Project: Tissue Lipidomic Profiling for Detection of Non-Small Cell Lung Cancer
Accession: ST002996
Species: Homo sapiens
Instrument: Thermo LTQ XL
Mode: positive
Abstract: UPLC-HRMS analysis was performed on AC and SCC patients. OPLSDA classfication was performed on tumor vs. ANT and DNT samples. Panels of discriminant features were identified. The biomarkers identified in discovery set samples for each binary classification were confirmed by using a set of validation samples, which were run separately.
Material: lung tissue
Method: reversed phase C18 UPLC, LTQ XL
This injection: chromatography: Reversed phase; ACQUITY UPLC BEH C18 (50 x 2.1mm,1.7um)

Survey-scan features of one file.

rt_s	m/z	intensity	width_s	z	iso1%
948	144.5904	3.5e4	6	-	-
948	651.6341	3.0e4	7	-	-
948	720.6094	1.4e4	9	1	32
948	699.5967	9.1e3	25	1	54
948	689.6045	7.3e3	9	-	-
949	695.7034	2.4e4	10	1	39
949	708.6988	2.3e4	11	-	-
949	1033.9861	2.2e4	9	1	51
949	709.7183	1.7e4	10	1	50
949	162.6638	1.0e4	9	-	-
949	199.0933	1.0e4	9	-	-
949	651.6047	8.6e3	6	-	-
949	1280.3328	7.7e3	12	1	79
950	650.6693	5.4e4	8	1	27
950	650.6233	4.1e4	9	1	51
950	650.6794	3.5e4	6	1	28
950	651.6711	2.6e4	6	1	19
950	650.6886	1.6e4	8	1	49
950	914.7242	9.9e3	9	1	67
950	650.7217	8.4e3	9	1	40
950	650.5662	7.6e3	8	-	-
951	237.0924	5.6e4	73	-	-
951	177.0344	2.9e4	70	-	-
951	634.6399	1.6e4	9	-	-
951	311.0145	1.4e4	75	-	-
951	688.6018	1.2e4	10	-	-
951	908.7489	1.1e4	11	1	62
951	864.7085	1.0e4	11	1	84
951	728.6562	9.1e3	10	-	-
951	818.7007	8.5e3	7	-	-
951	315.1601	8.4e3	61	-	-
951	1055.9682	7.9e3	11	1	69
952	1104.8218	1.7e4	12	1	51
952	1016.7714	1.4e4	6	1	61
952	197.2367	1.2e4	7	-	-
952	704.6567	1.0e4	11	1	55
952	1278.3361	9.6e3	6	1	97
952	756.6884	9.3e3	11	1	51
952	648.6679	7.7e3	10	1	60
954	622.6515	3.3e4	8	1	42
954	840.7303	2.6e4	7	1	57
954	678.6774	1.2e4	8	1	39
954	971.7122	9.2e3	6	1	51
955	1023.8143	7.5e4	8	1	60
955	920.3142	4.0e4	7	1	71
955	1049.8284	2.4e4	8	1	69
955	730.6725	1.8e4	8	1	44
955	1006.7850	1.6e4	8	1	60
955	107.4193	7.5e3	6	-	-
956	132.1020	1.3e4	31	-	-
957	814.6924	3.1e4	15	-	-
957	973.7972	2.8e4	8	1	60
957	117.1466	1.8e4	5	-	-
957	117.2578	1.7e4	5	-	-
957	117.3687	1.7e4	5	-	-
957	890.7245	1.6e4	10	1	52
957	884.7486	1.3e4	12	1	57
957	674.6438	8.9e3	7	1	36
957	860.7118	7.7e3	10	1	41
957	980.7569	7.7e3	6	1	78
957	1106.8365	7.6e3	14	1	70
958	788.6786	5.7e4	9	1	39
958	859.7368	2.1e4	11	1	27
958	982.7859	9.1e3	11	-	-
958	956.7694	8.1e3	10	1	55
958	654.6413	7.6e3	9	1	37
959	680.6568	2.2e4	9	1	44
960	696.6876	8.5e3	8	1	37
962	999.8130	4.4e4	10	1	59
962	858.7340	4.0e4	11	-	-
962	696.6521	3.2e4	9	1	39
962	722.6677	2.8e4	10	1	38
962	916.7415	2.1e4	12	1	79
962	110.3101	2.0e4	5	-	-
962	840.7098	1.9e4	16	1	65
962	706.6729	1.3e4	8	1	39
962	110.4215	1.1e4	5	-	-
962	686.6435	1.1e4	10	1	41
962	646.6504	8.5e3	9	1	42
963	1080.8228	2.0e4	17	1	77
963	406.3301	1.7e4	19	1	19
963	1025.8258	1.6e4	15	1	77
963	997.7274	1.4e4	8	1	78
963	1018.7874	1.4e4	8	1	63
963	748.6825	9.3e3	6	1	42
963	670.6359	8.3e3	6	1	66
963	947.7120	8.2e3	9	1	75
964	738.6626	3.5e4	8	1	41
964	118.0862	2.6e4	63	-	-
964	814.6712	1.7e4	6	1	46
964	1352.3553	8.3e3	6	1	114
965	764.6794	8.7e4	8	1	40
965	1004.7927	6.2e4	8	1	47
965	790.6946	5.3e4	10	1	48
965	866.7257	3.1e4	9	1	48
965	171.1497	2.1e4	58	-	-
965	662.6823	1.5e4	6	1	37
965	712.6461	1.2e4	6	1	56
965	740.5247	8.9e3	9	1	45
965	114.5362	8.3e3	7	-	-
